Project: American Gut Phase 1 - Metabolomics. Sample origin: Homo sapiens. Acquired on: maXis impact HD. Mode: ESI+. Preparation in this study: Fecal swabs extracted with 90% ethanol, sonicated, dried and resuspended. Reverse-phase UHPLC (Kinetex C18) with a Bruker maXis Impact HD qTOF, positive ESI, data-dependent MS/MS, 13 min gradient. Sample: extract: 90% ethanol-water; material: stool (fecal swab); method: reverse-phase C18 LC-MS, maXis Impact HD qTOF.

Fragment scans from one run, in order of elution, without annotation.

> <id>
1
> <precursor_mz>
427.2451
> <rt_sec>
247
mz         intensity
=====================
79.056     29
128.064    31
133.087    28
153.101    27
161.094    31
163.119    26
175.024    34
195.038    26
201.059    30
204.117    44
231.042    25
243.145    26
251.183    24
292.102    40
294.208    26
299.152    28
322.012    26
358.418    38
419.760    24
425.239    48
425.261    69
427.247    999

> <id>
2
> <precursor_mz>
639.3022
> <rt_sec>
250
mz         intensity
=====================
89.058     188
124.077    169
133.088    439
147.097    113
177.109    320
221.145    257
243.148    113
289.155    119
301.150    329
302.159    153
328.145    144
335.267    113
339.151    116
375.155    169
413.181    172
429.162    529
430.165    191
431.174    144
617.285    135
637.264    160
637.377    119
639.306    999

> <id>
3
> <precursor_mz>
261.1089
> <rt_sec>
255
mz         intensity
=====================
121.062    59
147.116    52
159.945    44
161.097    73
174.059    50
184.083    70
187.069    52
193.075    45
198.079    106
198.245    64
199.082    56
199.110    73
201.213    55
207.085    349
208.083    47
211.093    52
216.089    999
225.095    174
228.102    88
232.078    47
237.102    56
261.112    988

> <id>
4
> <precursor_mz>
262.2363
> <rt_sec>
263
mz         intensity
=====================
85.047     24
88.076     29
118.084    29
131.070    27
132.049    35
133.081    26
152.066    39
192.105    35
193.080    31
205.096    42
214.215    234
215.117    32
217.094    50
226.108    30
229.111    38
239.111    26
245.253    28
248.128    31
249.108    35
252.185    28
258.213    51
262.238    999

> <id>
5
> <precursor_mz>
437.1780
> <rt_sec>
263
mz         intensity
=====================
83.087     59
105.066    62
116.069    55
119.082    70
131.084    64
133.082    101
133.928    99
146.088    75
235.136    293
236.136    97
267.167    66
288.164    55
315.117    57
317.134    70
329.092    77
353.082    55
377.159    141
378.156    81
398.170    73
434.731    64
435.211    59
437.179    999

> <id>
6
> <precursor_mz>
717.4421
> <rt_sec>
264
mz         intensity
=====================
133.084    68
133.103    55
134.113    66
147.084    88
161.116    61
169.074    70
171.116    95
199.123    129
246.137    66
267.174    174
295.205    189
296.206    58
297.371    73
313.218    259
314.212    75
323.200    128
341.211    181
357.202    93
359.221    999
360.222    531
361.242    95
435.903    76

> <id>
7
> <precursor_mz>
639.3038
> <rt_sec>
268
mz         intensity
=====================
89.059     251
124.081    441
133.084    389
144.077    171
146.097    157
168.104    166
177.109    243
199.121    155
293.150    152
301.155    761
302.158    149
303.166    130
329.148    166
357.160    130
371.151    221
413.150    130
429.165    312
430.169    201
431.183    350
516.227    353
636.298    166
639.305    999

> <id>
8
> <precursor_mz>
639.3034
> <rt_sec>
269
mz         intensity
=====================
89.059     323
124.080    160
133.088    365
144.072    140
166.091    95
199.124    132
221.139    202
243.021    112
243.093    104
273.160    219
300.142    107
301.153    999
329.150    98
371.157    143
396.153    140
429.167    452
430.173    171
431.182    213
516.227    202
517.246    118
636.337    180
639.303    887

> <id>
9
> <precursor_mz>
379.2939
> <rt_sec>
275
mz         intensity
=====================
81.067     169
111.121    82
121.068    65
159.114    73
169.125    63
175.076    177
177.123    63
178.088    69
181.097    63
182.087    63
195.138    69
245.192    90
273.186    86
319.153    253
320.154    79
344.255    94
361.285    769
362.281    243
372.046    67
373.817    73
377.265    63
379.299    999

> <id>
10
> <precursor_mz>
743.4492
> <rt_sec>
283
mz         intensity
=====================
321.217    37
362.233    43
367.229    144
368.231    31
379.264    58
383.218    999
384.223    277
385.232    114
560.322    37
560.831    31
743.455    33

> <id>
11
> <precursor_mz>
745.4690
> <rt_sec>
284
mz         intensity
=====================
97.929     41
121.100    53
131.087    70
147.080    77
171.111    41
197.102    37
207.132    47
213.123    41
335.218    49
339.231    105
343.139    41
349.205    85
367.226    202
368.231    126
383.219    999
384.175    42
384.224    363
385.239    485
386.238    150
399.217    41
742.255    39
743.431    49

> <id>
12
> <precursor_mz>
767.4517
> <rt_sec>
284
mz         intensity
=====================
154.075    61
183.151    61
353.234    78
367.219    95
368.222    69
371.257    94
381.303    73
383.208    290
384.169    80
385.227    78
405.205    281
406.209    76
407.220    999
407.279    90
408.225    264
482.240    69
489.748    67
536.876    65
572.688    67
604.839    76
765.357    76
765.438    76
